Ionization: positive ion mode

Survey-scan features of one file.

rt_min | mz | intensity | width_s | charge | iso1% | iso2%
2.55 | 167.097 | 1.3e2 | 2 | - | - | -
2.60 | 158.965 | 5.1e1 | 7 | - | - | -
2.62 | 113.969 | 6.1e1 | 45 | - | - | -
2.71 | 220.126 | 2.5e2 | 2 | - | - | -
2.71 | 158.967 | 5.2e1 | 5 | - | - | -
2.86 | 203.148 | 5.8e1 | 2 | - | - | -
2.88 | 141.965 | 9.8e1 | 83 | - | - | -
2.92 | 158.970 | 5.2e1 | 6 | - | - | -
2.93 | 474.185 | 2.6e2 | 3 | - | - | -
2.93 | 475.198 | 6.9e1 | 4 | - | - | -
3.14 | 448.205 | 2.6e2 | 3 | - | - | -
3.20 | 188.075 | 4.1e2 | 3 | - | - | -
3.20 | 205.105 | 1.4e2 | 3 | - | - | -
3.29 | 158.968 | 6.1e1 | 32 | - | - | -
3.50 | 141.963 | 8.9e1 | 3 | - | - | -
3.57 | 113.969 | 5.7e1 | 27 | - | - | -
3.60 | 581.156 | 2.9e3 | 3 | 1 | 30 | 8
3.60 | 613.142 | 5.6e1 | 4 | - | - | -
3.66 | 158.968 | 5.4e1 | 23 | - | - | -
3.72 | 141.965 | 8.9e1 | 15 | - | - | -
3.79 | 563.154 | 1.1e2 | 4 | - | - | -
3.79 | 1214.223 | 7.7e1 | 4 | 1 | 85 | -
3.79 | 680.076 | 5.0e1 | 3 | - | - | -
3.80 | 582.165 | 2.2e3 | 3 | 1 | 26 | -
3.80 | 1161.310 | 1.5e2 | 3 | - | - | -
3.80 | 579.146 | 1.1e2 | 3 | - | - | -
3.80 | 608.119 | 7.7e1 | 4 | 1 | 42 | -
3.80 | 634.075 | 6.2e1 | 3 | - | - | -
3.80 | 603.151 | 5.9e1 | 5 | - | - | -
3.80 | 597.163 | 4.9e1 | 4 | - | - | -
3.85 | 584.170 | 4.8e1 | 4 | - | - | -
3.86 | 580.149 | 6.9e1 | 4 | - | - | -
3.86 | 406.175 | 5.6e1 | 10 | - | - | -
3.88 | 565.161 | 2.7e3 | 3 | 1 | 29 | 8
3.92 | 612.176 | 1.7e3 | 3 | 1 | 27 | -
3.92 | 664.086 | 1.5e2 | 3 | 1 | 64 | -
3.92 | 449.118 | 1.3e2 | 3 | 1 | 19 | -
3.92 | 610.167 | 1.2e2 | 4 | - | - | -
3.92 | 643.157 | 1.1e2 | 3 | - | - | -
3.92 | 1221.344 | 6.1e1 | 2 | - | - | -
3.92 | 1274.247 | 5.8e1 | 3 | - | - | -
3.92 | 627.177 | 4.5e1 | 2 | - | - | -
3.94 | 609.162 | 5.1e1 | 3 | - | - | -
3.97 | 727.217 | 7.2e1 | 3 | - | - | -
3.99 | 581.158 | 7.7e1 | 5 | - | - | -
3.99 | 595.176 | 7.2e1 | 3 | - | - | -
4.00 | 337.068 | 6.7e1 | 4 | 1 | 18 | -
4.01 | 141.967 | 8.1e1 | 6 | - | - | -
4.05 | 618.075 | 7.6e1 | 5 | - | - | -
4.05 | 592.122 | 5.7e1 | 3 | - | - | -
4.05 | 665.090 | 5.4e1 | 3 | - | - | -
4.06 | 566.167 | 2.4e3 | 3 | 1 | 25 | 6
4.06 | 1129.313 | 1.5e2 | 3 | - | - | -
4.06 | 1183.233 | 7.3e1 | 3 | - | - | -
4.06 | 587.152 | 5.8e1 | 4 | - | - | -
4.06 | 548.158 | 5.7e1 | 2 | - | - | -
4.06 | 619.076 | 5.2e1 | 4 | - | - | -
4.06 | 664.085 | 5.2e1 | 3 | - | - | -
4.07 | 957.151 | 8.8e1 | 3 | - | - | -
4.08 | 340.084 | 4.4e2 | 3 | 1 | 21 | -
4.08 | 730.062 | 1.0e2 | 2 | - | - | -
4.08 | 434.030 | 6.2e1 | 3 | - | - | -
4.09 | 611.168 | 7.8e1 | 3 | - | - | -
4.11 | 449.115 | 1.1e3 | 2 | - | - | -
4.12 | 451.130 | 6.6e1 | 4 | - | - | -
4.15 | 565.161 | 3.1e3 | 4 | 1 | 31 | 8
4.15 | 547.159 | 9.1e1 | 3 | - | - | -
4.19 | 181.058 | 4.7e1 | 4 | - | - | -
4.21 | 158.969 | 5.6e1 | 35 | - | - | -
4.26 | 236.190 | 2.7e2 | 3 | - | - | -
4.28 | 595.169 | 4.8e3 | 3 | 1 | 33 | -
4.28 | 433.125 | 1.6e2 | 2 | - | - | -
4.28 | 648.092 | 1.4e2 | 3 | - | - | -
4.28 | 617.158 | 4.7e1 | 3 | 1 | 39 | -
4.29 | 649.098 | 1.0e2 | 4 | - | - | -
4.34 | 480.233 | 2.3e2 | 3 | - | - | -
4.34 | 141.965 | 9.4e1 | 39 | - | - | -
4.38 | 565.162 | 9.3e1 | 3 | - | - | -
4.38 | 179.079 | 6.0e1 | 2 | - | - | -
4.39 | 757.209 | 1.9e3 | 3 | 1 | 38 | 12
4.41 | 625.182 | 5.3e3 | 3 | 1 | 31 | -
4.41 | 787.221 | 3.0e3 | 3 | 1 | 38 | 12
4.41 | 678.103 | 1.1e2 | 3 | - | - | -
4.41 | 463.133 | 9.1e1 | 3 | - | - | -
4.42 | 819.223 | 4.8e1 | 4 | - | - | -
4.43 | 482.253 | 1.7e2 | 3 | - | - | -
4.44 | 535.155 | 2.4e2 | 3 | - | - | -
4.46 | 481.235 | 5.2e1 | 4 | - | - | -
4.49 | 158.968 | 7.4e1 | 25 | - | - | -
4.51 | 482.248 | 1.4e2 | 3 | - | - | -
4.52 | 683.158 | 4.7e2 | 3 | 1 | 28 | 9
4.61 | 113.969 | 6.4e1 | 48 | - | - | -
4.63 | 339.080 | 2.0e2 | 4 | - | - | -
4.65 | 503.204 | 2.8e2 | 3 | 1 | 26 | -
4.65 | 520.204 | 7.6e1 | 3 | - | - | -
4.65 | 341.151 | 6.6e1 | 2 | - | - | -
4.65 | 358.147 | 5.4e1 | 2 | - | - | -
4.66 | 757.206 | 1.0e2 | 3 | - | - | -
4.66 | 311.143 | 7.5e1 | 3 | - | - | -
4.66 | 787.236 | 5.8e1 | 4 | - | - | -
4.68 | 147.050 | 1.3e2 | 3 | - | - | -
4.71 | 463.133 | 1.2e2 | 3 | - | - | -
4.73 | 449.116 | 1.7e2 | 3 | - | - | -
4.74 | 141.963 | 1.1e2 | 6 | - | - | -
4.74 | 339.084 | 8.4e1 | 3 | - | - | -
4.77 | 321.072 | 6.0e1 | 4 | - | - | -
4.79 | 158.967 | 6.2e1 | 18 | 1 | 10 | -
4.84 | 147.051 | 4.8e1 | 4 | - | - | -
4.85 | 801.238 | 4.7e3 | 4 | 1 | 37 | 10
4.85 | 741.215 | 1.1e3 | 4 | 1 | 42 | 12
4.85 | 177.061 | 6.5e1 | 6 | - | - | -
4.86 | 493.145 | 3.5e2 | 3 | 1 | 24 | -
4.86 | 331.092 | 3.2e2 | 4 | 1 | 21 | -
4.86 | 774.226 | 1.4e2 | 4 | - | - | -
4.87 | 771.227 | 4.9e3 | 3 | 1 | 33 | 10
4.88 | 825.148 | 6.9e1 | 3 | - | - | -
4.90 | 655.201 | 1.7e2 | 3 | - | - | -
4.92 | 158.970 | 6.3e1 | 6 | - | - | -
4.95 | 515.168 | 1.0e2 | 3 | - | - | -
4.98 | 182.198 | 6.8e1 | 5 | - | - | -
5.03 | 639.205 | 5.6e2 | 3 | 1 | 36 | -
5.07 | 158.969 | 6.2e1 | 11 | - | - | -
5.10 | 577.170 | 2.2e2 | 4 | 1 | 33 | -
5.11 | 625.190 | 1.8e2 | 4 | 1 | 30 | -
5.12 | 741.214 | 1.2e2 | 3 | 1 | 44 | -
5.12 | 113.970 | 6.7e1 | 42 | - | - | -
5.16 | 771.229 | 1.5e2 | 4 | 1 | 40 | -
5.23 | 354.106 | 5.0e1 | 3 | - | - | -
5.24 | 859.203 | 3.5e2 | 5 | 1 | 46 | 20
5.25 | 859.207 | 3.8e2 | 4 | 1 | 42 | 18
5.28 | 829.195 | 5.4e1 | 5 | - | - | -
5.29 | 1038.193 | 7.9e1 | 3 | 1 | 66 | 24
5.29 | 588.095 | 7.7e1 | 5 | 1 | 25 | -
5.29 | 493.136 | 3.2e3 | 4 | 1 | 31 | -
5.29 | 985.277 | 4.4e2 | 3 | 1 | 46 | 18
5.29 | 331.090 | 5.6e1 | 4 | - | - | -
5.30 | 492.132 | 6.8e1 | 5 | - | - | -
5.31 | 463.135 | 1.5e2 | 4 | - | - | -
5.35 | 158.968 | 7.3e1 | 14 | - | - | -
5.45 | 113.971 | 6.5e1 | 5 | - | - | -
5.48 | 158.966 | 7.7e1 | 8 | - | - | -
5.51 | 493.147 | 2.6e2 | 4 | 1 | 21 | -
5.51 | 832.237 | 6.4e1 | 4 | - | - | -
5.52 | 719.230 | 2.8e2 | 4 | 1 | 35 | -
5.52 | 515.164 | 8.8e1 | 3 | - | - | -
5.52 | 494.144 | 6.5e1 | 4 | - | - | -
5.53 | 689.224 | 2.9e2 | 4 | 1 | 40 | -
5.53 | 130.973 | 4.4e1 | 7 | - | - | -
5.54 | 689.217 | 2.5e2 | 5 | 1 | 46 | -
5.54 | 113.969 | 6.9e1 | 35 | - | - | -
5.63 | 158.969 | 7.2e1 | 19 | - | - | -
5.66 | 802.244 | 5.4e1 | 4 | 1 | 53 | -
5.71 | 689.223 | 3.1e2 | 3 | 1 | 33 | -
5.77 | 411.050 | 2.8e2 | 5 | - | - | -
5.77 | 412.049 | 4.7e1 | 4 | - | - | -
5.81 | 579.154 | 6.6e1 | 6 | - | - | -
5.82 | 128.957 | 5.5e1 | 12 | - | - | -
5.99 | 128.960 | 5.2e1 | 8 | - | - | -
6.13 | 689.223 | 8.5e1 | 6 | - | - | -
6.16 | 128.958 | 5.1e1 | 11 | - | - | -
6.22 | 130.973 | 5.2e1 | 25 | - | - | -
6.25 | 158.968 | 8.4e1 | 41 | - | - | -
6.28 | 113.970 | 8.2e1 | 54 | - | - | -
6.36 | 128.960 | 4.7e1 | 6 | - | - | -
6.38 | 761.243 | 5.0e2 | 5 | 1 | 36 | 13
6.38 | 557.177 | 2.2e2 | 4 | 1 | 33 | -
6.38 | 796.288 | 7.8e1 | 5 | - | - | -
6.39 | 801.242 | 5.8e1 | 5 | 1 | 35 | -
6.46 | 130.971 | 4.5e1 | 3 | 1 | 9 | -
6.67 | 155.006 | 4.5e1 | 11 | - | - | -
6.69 | 130.974 | 4.7e1 | 24 | - | - | -
6.72 | 155.010 | 4.5e1 | 3 | - | - | -
6.75 | 158.970 | 8.1e1 | 6 | - | - | -
6.82 | 128.958 | 5.4e1 | 35 | - | - | -
6.83 | 158.968 | 8.3e1 | 44 | - | - | -
6.93 | 130.973 | 5.4e1 | 62 | - | - | -
7.05 | 331.091 | 3.2e2 | 6 | 1 | 23 | -
7.08 | 527.166 | 1.3e2 | 4 | 1 | 29 | -
7.09 | 141.965 | 1.4e2 | 200 | - | - | -
7.12 | 364.142 | 1.2e2 | 8 | - | - | -
7.13 | 275.208 | 2.8e2 | 5 | 1 | 20 | -
7.13 | 293.223 | 1.8e2 | 6 | 1 | 19 | -
7.13 | 351.224 | 1.0e2 | 5 | - | - | -
7.13 | 195.147 | 8.7e1 | 4 | - | - | -
7.15 | 383.164 | 5.1e1 | 5 | - | - | -
7.26 | 128.957 | 4.8e1 | 20 | - | - | -
7.27 | 527.171 | 7.7e1 | 9 | - | - | -
7.32 | 113.969 | 7.9e1 | 42 | - | - | -
7.39 | 128.958 | 6.1e1 | 24 | - | - | -
7.54 | 295.234 | 1.6e2 | 3 | - | - | -
7.55 | 195.145 | 1.2e2 | 5 | 1 | 18 | -
7.55 | 277.227 | 1.2e2 | 3 | - | - | -
7.55 | 714.412 | 8.8e1 | 3 | - | - | -
7.64 | 269.094 | 5.2e1 | 8 | - | - | -
7.65 | 179.148 | 1.9e2 | 5 | 1 | 16 | -
7.65 | 161.139 | 1.4e2 | 5 | - | - | -
7.65 | 295.241 | 7.9e1 | 3 | - | - | -
7.65 | 279.104 | 6.3e1 | 7 | - | - | -
7.65 | 238.074 | 6.1e1 | 7 | - | - | -
7.65 | 482.247 | 6.0e1 | 4 | - | - | -
